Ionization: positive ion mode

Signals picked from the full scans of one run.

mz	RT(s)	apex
124.924	48	2.4e2
296.808	48	3.3e2
181.961	49	1.1e3
251.029	49	7.7e2
112.896	49	4.7e2
114.894	49	2.3e2
208.971	49	1.3e3
222.987	49	1.1e3
213.073	49	4.3e2
210.971	49	2.1e2
175.114	50	1.4e3
185.032	50	9.6e2
222.029	50	2.5e2
414.752	50	2.3e2
174.895	50	2.1e2
139.914	50	1.9e2
240.864	50	1.8e2
147.076	51	2.3e2
104.101	51	6.5e2
148.059	52	3.4e2
353.084	54	1.7e2
116.067	55	4.6e2
517.005	55	2.2e2
859.126	55	1.7e2
381.067	56	2.5e3
382.079	56	5.7e2
383.079	56	4.6e2
261.034	56	2.5e2
783.216	56	2.4e2
325.109	56	2.4e2
279.046	56	2.2e2
543.126	56	2.0e2
664.115	56	4.6e2
263.014	56	3.3e2
244.091	56	3.2e2
141.017	56	1.7e2
179.047	88	3.0e2
308.076	88	1.9e3
309.093	88	4.8e2
310.088	88	2.7e2
